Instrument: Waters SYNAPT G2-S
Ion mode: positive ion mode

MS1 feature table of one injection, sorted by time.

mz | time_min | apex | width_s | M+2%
303.8797 | 0.37 | 1.5e2 | 4 | -
131.9285 | 0.37 | 1.3e2 | 4 | -
229.8578 | 0.37 | 7.0e1 | 4 | -
197.8966 | 0.39 | 1.8e2 | 4 | -
93.9734 | 0.39 | 1.3e2 | 6 | -
296.8410 | 0.39 | 8.9e1 | 4 | -
316.7931 | 0.39 | 1.1e2 | 5 | -
109.9692 | 0.39 | 9.9e1 | 6 | -
252.8365 | 0.39 | 7.7e1 | 5 | -
178.9075 | 0.40 | 1.1e2 | 6 | -
217.8582 | 0.41 | 3.3e2 | 4 | -
118.0843 | 0.41 | 2.5e2 | 2 | -
191.9319 | 0.41 | 2.5e2 | 3 | -
151.9060 | 0.41 | 2.3e2 | 4 | -
139.9836 | 0.41 | 2.0e2 | 9 | -
194.9520 | 0.41 | 1.6e2 | 6 | -
217.8717 | 0.41 | 9.0e1 | 3 | -
138.9630 | 0.42 | 2.5e2 | 4 | -
429.2361 | 0.42 | 2.3e2 | 10 | -
294.8415 | 0.42 | 2.1e2 | 5 | -
145.9291 | 0.42 | 2.0e2 | 3 | -
71.9288 | 0.42 | 1.9e2 | 10 | -
179.9136 | 0.42 | 1.0e2 | 7 | -
211.8927 | 0.42 | 9.7e1 | 5 | -
140.0669 | 0.43 | 3.8e2 | 3 | -
177.9007 | 0.43 | 2.2e2 | 3 | -
260.8863 | 0.43 | 1.6e2 | 5 | -
323.8250 | 0.43 | 9.3e1 | 2 | -
242.8798 | 0.43 | 8.2e1 | 5 | -
133.9267 | 0.43 | 7.8e1 | 7 | -
236.9365 | 0.44 | 5.7e2 | 5 | -
411.7616 | 0.44 | 2.6e2 | 7 | -
335.8550 | 0.44 | 1.9e2 | 4 | -
250.8977 | 0.45 | 2.5e2 | 6 | -
296.8995 | 0.45 | 2.3e2 | 5 | -
407.7842 | 0.45 | 2.0e2 | 5 | -
362.7899 | 0.45 | 1.4e2 | 6 | -
218.9375 | 0.45 | 1.3e2 | 2 | -
172.8713 | 0.45 | 1.2e2 | 10 | -
131.9310 | 0.46 | 1.9e2 | 5 | -
143.9585 | 0.46 | 1.1e2 | 5 | -
234.8608 | 0.47 | 2.8e2 | 8 | -
295.8371 | 0.47 | 1.9e2 | 5 | -
196.9109 | 0.47 | 1.7e2 | 10 | -
335.8642 | 0.47 | 1.6e2 | 12 | -
285.8772 | 0.47 | 1.5e2 | 6 | -
212.8910 | 0.47 | 1.2e2 | 6 | -
357.8387 | 0.47 | 1.1e2 | 12 | -
136.9305 | 0.50 | 4.6e2 | 7 | -
156.9603 | 0.50 | 4.4e2 | 6 | -
104.0076 | 0.50 | 3.7e2 | 3 | -
149.0218 | 0.50 | 2.2e2 | 7 | -
294.8333 | 0.50 | 2.1e2 | 4 | -
151.9210 | 0.51 | 4.6e2 | 10 | -
307.8579 | 0.51 | 3.0e2 | 4 | -
413.2631 | 0.51 | 2.4e2 | 9 | -
291.8629 | 0.51 | 2.1e2 | 6 | -
194.1161 | 0.51 | 2.7e2 | 7 | -
124.9554 | 0.51 | 1.7e2 | 4 | -
270.8848 | 0.51 | 1.5e2 | 10 | -
234.8707 | 0.51 | 1.5e2 | 6 | -
191.9398 | 0.52 | 4.0e2 | 10 | -
173.0759 | 0.52 | 1.7e2 | 6 | -
101.9637 | 0.52 | 1.4e2 | 10 | -
197.9010 | 0.52 | 1.1e2 | 4 | -
235.8626 | 0.52 | 9.1e1 | 5 | -
218.8604 | 0.52 | 7.8e1 | 4 | -
258.8837 | 0.53 | 3.8e2 | 6 | -
102.0127 | 0.53 | 3.3e2 | 2 | -
247.8900 | 0.53 | 2.8e2 | 14 | -
294.8365 | 0.53 | 2.3e2 | 11 | -
193.9151 | 0.53 | 1.9e2 | 3 | -
209.9800 | 0.53 | 1.7e2 | 10 | -
185.8884 | 0.53 | 1.3e2 | 10 | -
84.9590 | 0.53 | 6.9e2 | 9 | -
98.9693 | 0.53 | 2.0e2 | 8 | -
219.8957 | 0.53 | 1.9e2 | 7 | -
191.9331 | 0.53 | 1.7e2 | 7 | -
273.8936 | 0.53 | 1.5e2 | 5 | -
118.0852 | 0.53 | 1.4e2 | 7 | -
187.1236 | 0.53 | 1.2e2 | 5 | -
413.7452 | 0.54 | 1.7e2 | 4 | -
281.8426 | 0.54 | 1.7e2 | 3 | -
207.9826 | 0.54 | 1.6e2 | 10 | -
115.9642 | 0.54 | 7.8e1 | 4 | -
223.9045 | 0.55 | 3.7e2 | 8 | -
217.8591 | 0.55 | 2.7e2 | 6 | -
177.8998 | 0.55 | 1.9e2 | 2 | -
372.8131 | 0.55 | 1.2e2 | 9 | -
328.8745 | 0.55 | 1.2e2 | 6 | -
178.9092 | 0.55 | 1.1e2 | 4 | -
174.1259 | 0.55 | 9.6e1 | 6 | -
118.9191 | 0.55 | 5.4e1 | 5 | -
230.8884 | 0.56 | 4.9e2 | 5 | -
246.8606 | 0.56 | 2.7e2 | 3 | -
346.8180 | 0.56 | 1.3e2 | 8 | -
202.8908 | 0.56 | 1.2e2 | 4 | -
200.8545 | 0.56 | 8.5e1 | 4 | -
130.9656 | 0.57 | 7.6e2 | 15 | -
262.8533 | 0.57 | 3.6e2 | 4 | -
396.7870 | 0.57 | 1.0e2 | 5 | -
312.8359 | 0.57 | 9.0e1 | 5 | -
279.8609 | 0.58 | 2.8e2 | 5 | -
309.9339 | 0.58 | 2.0e2 | 5 | -
188.9352 | 0.58 | 1.6e2 | 5 | -
290.8575 | 0.58 | 1.6e2 | 6 | -
255.8745 | 0.58 | 1.4e2 | 5 | -
218.8645 | 0.58 | 1.2e2 | 5 | -
100.9569 | 0.59 | 2.5e2 | 4 | -
175.9177 | 0.59 | 1.1e2 | 4 | -
97.0269 | 0.59 | 9.6e1 | 5 | -
203.2214 | 0.60 | 2.5e2 | 1 | -
184.8834 | 0.60 | 2.0e2 | 8 | -
156.8882 | 0.60 | 1.5e2 | 5 | -
292.8444 | 0.60 | 1.2e2 | 4 | -
244.8662 | 0.60 | 2.6e2 | 6 | -
136.9205 | 0.60 | 2.4e2 | 6 | -
94.9649 | 0.60 | 2.1e2 | 7 | -
100.9313 | 0.60 | 1.8e2 | 2 | -
116.9755 | 0.60 | 1.7e2 | 7 | -
296.9034 | 0.60 | 1.4e2 | 2 | -
297.8360 | 0.60 | 9.3e1 | 4 | -
99.9348 | 0.61 | 8.1e2 | 2 | -
192.9308 | 0.61 | 5.1e2 | 2 | -
208.0843 | 0.61 | 4.8e2 | 4 | -
210.0837 | 0.61 | 3.7e2 | 2 | -
208.9410 | 0.61 | 3.3e2 | 4 | -
259.1406 | 0.61 | 2.8e2 | 3 | -
258.8906 | 0.61 | 2.0e2 | 2 | -
263.8628 | 0.61 | 1.5e2 | 10 | -
248.0884 | 0.62 | 2.5e2 | 2 | -
199.1781 | 0.62 | 1.3e2 | 8 | -
133.9108 | 0.62 | 7.7e1 | 5 | -
146.1641 | 0.63 | 1.2e3 | 4 | -
112.1113 | 0.63 | 1.1e3 | 7 | -
129.1376 | 0.63 | 1.1e3 | 4 | -
72.0800 | 0.63 | 5.2e2 | 7 | -
203.9181 | 0.64 | 8.6e2 | 5 | -
185.9077 | 0.64 | 8.6e2 | 5 | -
176.9612 | 0.64 | 4.8e2 | 5 | -
299.8871 | 0.66 | 1.2e3 | 5 | -
108.9614 | 0.66 | 1.2e3 | 4 | -
140.9693 | 0.66 | 1.2e3 | 5 | -
202.9687 | 0.66 | 1.1e3 | 5 | -
70.9791 | 0.66 | 1.1e3 | 5 | -
69.9822 | 0.66 | 6.3e2 | 5 | -
254.9396 | 0.66 | 5.4e2 | 5 | -
229.8901 | 0.66 | 5.1e2 | 5 | -
84.0106 | 0.66 | 5.0e2 | 5 | -
186.9174 | 0.66 | 4.8e2 | 5 | -
128.0185 | 0.69 | 1.9e2 | 5 | -
171.1481 | 0.71 | 7.4e2 | 6 | -
186.0754 | 0.79 | 4.4e2 | 15 | -
85.0276 | 0.85 | 1.1e3 | 11 | -
145.0487 | 0.85 | 1.0e3 | 8 | -
116.0697 | 0.85 | 9.7e2 | 8 | -
126.9466 | 0.85 | 3.3e2 | 10 | -
168.0650 | 0.85 | 3.0e2 | 12 | -
136.0603 | 0.88 | 1.1e3 | 11 | -
97.0278 | 0.88 | 6.1e2 | 8 | -
265.0124 | 0.88 | 3.8e2 | 12 | -
613.1539 | 0.88 | 3.1e2 | 7 | -
261.0344 | 0.93 | 1.0e3 | 9 | -
320.9723 | 0.93 | 9.8e2 | 7 | -
109.0276 | 0.93 | 8.6e2 | 11 | -
573.9815 | 0.93 | 5.6e2 | 7 | -
394.9770 | 0.93 | 5.5e2 | 9 | -
373.0265 | 0.93 | 5.4e2 | 7 | -
157.0118 | 0.93 | 4.3e2 | 20 | -
559.0090 | 0.93 | 3.5e2 | 7 | -
156.0757 | 0.93 | 2.3e2 | 23 | -
285.0104 | 0.95 | 6.8e2 | 7 | -
112.9986 | 0.95 | 5.5e2 | 9 | -
341.0486 | 0.95 | 5.5e2 | 5 | -
207.0033 | 0.95 | 4.9e2 | 9 | -
243.0237 | 0.95 | 3.4e2 | 8 | -
351.9117 | 0.95 | 2.7e2 | 5 | -
81.0329 | 0.95 | 2.5e2 | 11 | -
509.9095 | 0.95 | 1.3e2 | 6 | -
249.8698 | 0.97 | 8.8e2 | 6 | -
249.8805 | 0.97 | 8.5e2 | 9 | -
347.8467 | 0.97 | 8.0e2 | 5 | -
269.0374 | 0.97 | 7.7e2 | 5 | -
411.9298 | 0.97 | 6.7e2 | 7 | -
234.9060 | 0.97 | 5.0e2 | 5 | -
153.9098 | 0.97 | 4.2e2 | 9 | -
458.1451 | 0.97 | 3.0e2 | 6 | -
494.9335 | 0.97 | 2.9e2 | 5 | -
284.0493 | 0.97 | 2.7e2 | 6 | -
224.9208 | 0.97 | 2.5e2 | 8 | -
189.0368 | 0.97 | 2.4e2 | 11 | -
342.9693 | 0.97 | 2.4e2 | 15 | -
340.0150 | 0.97 | 2.0e2 | 10 | -
155.0091 | 0.97 | 1.6e2 | 7 | -
371.9864 | 0.97 | 1.6e2 | 6 | -
347.8584 | 0.99 | 3.7e2 | 7 | -
423.8839 | 0.99 | 3.4e2 | 5 | -
132.9294 | 0.99 | 2.7e2 | 8 | -
129.0169 | 0.99 | 2.4e2 | 10 | -
80.9732 | 0.99 | 2.2e2 | 9 | -
